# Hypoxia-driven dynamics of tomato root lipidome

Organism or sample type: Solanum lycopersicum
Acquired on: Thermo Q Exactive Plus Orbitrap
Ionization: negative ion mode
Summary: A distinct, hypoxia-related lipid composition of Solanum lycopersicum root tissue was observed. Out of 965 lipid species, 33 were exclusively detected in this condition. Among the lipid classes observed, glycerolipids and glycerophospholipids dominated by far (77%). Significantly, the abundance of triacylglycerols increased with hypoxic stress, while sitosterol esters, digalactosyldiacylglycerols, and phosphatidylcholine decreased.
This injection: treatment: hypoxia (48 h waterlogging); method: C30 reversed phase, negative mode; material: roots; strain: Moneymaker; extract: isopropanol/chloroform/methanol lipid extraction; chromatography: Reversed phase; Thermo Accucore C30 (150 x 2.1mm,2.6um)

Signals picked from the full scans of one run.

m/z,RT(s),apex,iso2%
132.9222,2267,4.4e5,-
112.9456,2267,3.1e5,-
112.9890,2267,3.0e5,-
112.9904,2267,1.2e5,-
112.9718,2267,7.8e4,-
112.9976,2269,7.9e4,-
453.2260,2270,7.2e4,-
207.1385,2274,3.4e5,-
112.9448,2274,3.0e5,-
497.2523,2274,6.8e4,-
119.1065,2277,1.1e5,-
112.9457,2282,2.9e5,-
500.4387,2282,5.8e4,-
132.9222,2283,4.1e5,-
113.0231,2287,3.8e5,-
496.1891,2295,1.0e5,-
132.9222,2296,4.2e5,-
158.8921,2296,1.2e5,-
473.1826,2298,1.6e5,-
112.9806,2299,3.7e5,-
249.9781,2301,4.2e5,-
187.9411,2301,1.5e5,-
293.0493,2301,9.8e4,-
598.1913,2301,9.4e4,-
230.9313,2303,6.1e5,-
238.9320,2303,4.8e5,-
204.9398,2303,4.6e5,-
113.0231,2303,3.9e5,-
232.9298,2303,3.7e5,-
202.9391,2303,2.8e5,-
114.9885,2303,2.4e5,-
200.9395,2303,2.0e5,-
203.9404,2303,1.9e5,-
206.9419,2303,1.8e5,-
303.9136,2303,8.9e4,-
102.9553,2303,8.8e4,-
583.1367,2303,8.6e4,-
112.9977,2303,8.5e4,-
112.9724,2303,8.3e4,-
306.9193,2303,6.8e4,-
172.8889,2303,6.4e4,-
175.8878,2303,6.1e4,-
113.9248,2304,3.9e5,-
264.9346,2304,3.7e5,-
235.9308,2304,3.5e5,-
198.9411,2304,2.8e5,-
201.9402,2304,2.8e5,-
452.9228,2304,2.5e5,-
127.0364,2304,2.0e5,-
400.9094,2304,1.6e5,-
196.9463,2304,1.5e5,-
520.9098,2304,1.5e5,-
157.0107,2304,1.0e5,-
134.9191,2304,6.8e4,-
195.9915,2306,3.1e5,-
260.9163,2306,2.4e5,-
230.9864,2306,1.4e5,-
328.9039,2306,1.2e5,-
329.9018,2306,1.0e5,-
262.9117,2306,9.8e4,-
164.9466,2306,8.9e4,-
130.9564,2306,7.8e4,-
157.8999,2308,5.8e5,-
158.9772,2308,4.9e5,-
146.9205,2308,4.1e5,-
280.8984,2308,2.9e5,-
125.9276,2308,2.6e5,-
176.9124,2308,2.2e5,-
261.9142,2308,1.9e5,-
226.9623,2308,1.6e5,-
116.9229,2308,1.5e5,-
294.9506,2308,1.1e5,-
116.9307,2308,1.1e5,-
615.0737,2308,8.2e4,-
115.9126,2308,6.9e4,-
119.9334,2308,6.6e4,-
188.9490,2308,6.1e4,-
295.0065,2308,6.1e4,-
312.8364,2309,4.9e5,-
101.9227,2309,2.7e5,-
134.9206,2309,2.5e5,-
328.8101,2309,2.0e5,-
115.8785,2309,1.9e5,-
160.9901,2309,1.6e5,-
161.9175,2309,1.2e5,-
144.9157,2309,1.2e5,-
144.8651,2309,1.0e5,-
144.8966,2309,8.4e4,-
162.8924,2311,5.8e5,-
184.8890,2311,5.6e5,-
188.8870,2311,5.5e5,-
160.8917,2311,4.0e5,-
159.8928,2311,3.5e5,-
156.8938,2311,3.5e5,-
186.8873,2311,3.4e5,-
189.8882,2311,3.1e5,-
192.8897,2311,3.1e5,-
144.0655,2311,2.6e5,-
158.8920,2311,2.4e5,-
275.8958,2311,1.5e5,-
116.0340,2311,1.0e5,-
201.1126,2311,9.6e4,-
112.9978,2311,8.5e4,-
178.8875,2311,8.4e4,-
140.8988,2311,7.7e4,-
174.9331,2311,7.4e4,-
143.8978,2311,6.4e4,-
284.8671,2311,5.9e4,-
333.8560,2312,5.8e5,-
334.8548,2312,5.7e5,-
330.8570,2312,5.6e5,-
187.8880,2312,5.2e5,-
293.1760,2312,4.5e5,-
335.8561,2312,3.9e5,-
242.9056,2312,3.5e5,-
332.8550,2312,3.3e5,-
102.9305,2312,2.7e5,-
228.8534,2312,2.6e5,-
164.8945,2312,2.2e5,-
246.8236,2312,2.0e5,-
128.9273,2312,2.0e5,-
116.9677,2312,1.3e5,-
160.9782,2312,1.2e5,-
371.8860,2312,1.0e5,-
290.8658,2312,9.6e4,-
242.8232,2312,8.7e4,-
214.9088,2312,8.3e4,-
415.8815,2312,7.9e4,-
212.8490,2312,7.9e4,-
159.8838,2312,7.9e4,-
243.9059,2312,7.8e4,-
116.9327,2312,7.3e4,-
390.8706,2312,7.0e4,-
237.0802,2312,7.0e4,-
119.0336,2312,6.9e4,-
210.8481,2312,6.9e4,-
245.8241,2312,6.7e4,-
155.8859,2312,6.6e4,-
158.8850,2312,6.2e4,-
132.9263,2312,6.2e4,-
202.9283,2312,6.1e4,-
159.0390,2312,6.1e4,-
188.1002,2312,6.1e4,-
146.9221,2314,6.4e5,-
274.8959,2314,5.5e5,-
131.9144,2314,4.9e5,-
417.8758,2314,4.7e5,16
130.9277,2314,4.4e5,-
260.8990,2314,2.7e5,-
161.8930,2314,2.1e5,-
235.0847,2314,2.0e5,-
244.8230,2314,1.9e5,-
144.9282,2314,1.3e5,-
150.8884,2314,1.2e5,-
240.8249,2314,1.1e5,-
161.8847,2314,1.1e5,-
146.8974,2314,9.8e4,-
351.9072,2314,8.6e4,-
229.9368,2314,8.3e4,-
229.8536,2314,7.8e4,-
158.9229,2314,6.3e4,-
193.0273,2314,6.3e4,-
194.8776,2314,5.9e4,-
158.8920,2316,1.8e5,-
115.9607,2316,1.7e5,-
243.8239,2316,1.3e5,-
144.9792,2316,9.7e4,-
260.8437,2316,7.2e4,-
209.8493,2316,6.9e4,-
117.9316,2316,6.5e4,-
132.9271,2316,5.9e4,-
132.9727,2316,5.6e4,-
214.8509,2316,5.5e4,-
147.9200,2317,5.2e5,-
214.8588,2317,1.2e5,-
194.8825,2317,8.8e4,-
201.8488,2317,8.2e4,-
260.9051,2317,6.0e4,-
117.9237,2319,2.5e5,-
115.9160,2319,1.7e5,-
106.9170,2319,1.3e5,-
299.7764,2319,1.1e5,-
196.8783,2319,9.5e4,-
144.9776,2319,9.3e4,-
115.9138,2319,9.2e4,-
116.9212,2319,8.3e4,-
234.8196,2319,7.4e4,-
103.9299,2319,6.9e4,-
199.8825,2319,6.4e4,-
217.8535,2320,2.6e5,-
362.8756,2320,1.4e5,-
245.8487,2320,9.5e4,-
300.7843,2320,8.6e4,-
206.8502,2320,7.0e4,-
115.9594,2322,1.8e5,-
134.9206,2325,2.8e5,-
193.9308,2330,9.6e4,-
132.9269,2330,6.2e4,-
203.9361,2330,6.2e4,-
144.9166,2336,1.1e5,-
150.9334,2336,8.2e4,-
112.9452,2336,5.7e4,-
147.9201,2346,4.3e5,-
206.8827,2346,8.9e4,-
204.8820,2348,7.1e4,-
101.9323,2349,6.5e5,-
115.9588,2349,1.3e5,-
115.8795,2351,1.5e5,-
322.8869,2355,6.0e4,-
147.9201,2357,4.8e5,-
156.8937,2357,1.6e5,-
193.9309,2357,1.2e5,-
203.8831,2357,8.7e4,-
130.9277,2359,4.0e5,-
195.9304,2363,6.8e4,-
147.9201,2365,5.3e5,-
144.9165,2365,1.1e5,-
323.8847,2365,9.6e4,-
158.8922,2365,7.4e4,-
156.8938,2368,1.1e5,-
193.9309,2368,9.9e4,-
115.9153,2371,1.6e5,-
178.9481,2371,6.6e4,-
115.9158,2373,1.6e5,-
115.9608,2376,1.2e5,-
144.8670,2377,8.2e4,-
116.8870,2377,7.8e4,-
189.9307,2379,1.3e5,-
115.9594,2380,1.7e5,-
144.9787,2380,1.0e5,-
112.9978,2382,9.8e4,-
132.9792,2382,6.3e4,-
111.0074,2382,6.1e4,-
144.9168,2383,1.3e5,-
112.9802,2383,5.6e4,-
127.0025,2391,7.0e4,-
115.9150,2394,1.8e5,-
100.9245,2396,4.6e5,-
146.9220,2398,6.4e5,-
134.9206,2401,2.3e5,-
144.8651,2401,9.9e4,-
193.9309,2405,9.4e4,-
112.9978,2405,7.2e4,-
112.9883,2408,6.5e4,-
100.9246,2409,4.9e5,-
144.9163,2409,1.2e5,-
146.9220,2411,6.4e5,-
144.9775,2414,8.7e4,-
100.9245,2417,5.0e5,-
115.9605,2417,1.7e5,-
115.9151,2419,1.8e5,-
116.9691,2419,7.6e4,-
117.9238,2421,2.4e5,-
130.9277,2423,4.4e5,-
193.9310,2423,9.6e4,-
158.9674,2423,5.6e4,-
147.9201,2425,4.7e5,-
115.8794,2426,1.7e5,-
116.8865,2426,8.6e4,-
112.9978,2429,9.0e4,-
146.9221,2431,6.2e5,-
112.9800,2434,6.5e4,-
100.9246,2435,5.3e5,-
201.1127,2435,1.3e5,-
144.8661,2435,1.0e5,-
112.9456,2435,5.9e4,-
130.9277,2437,4.0e5,-
137.8906,2437,5.8e4,-
144.9796,2449,9.8e4,-
100.9246,2455,5.1e5,-
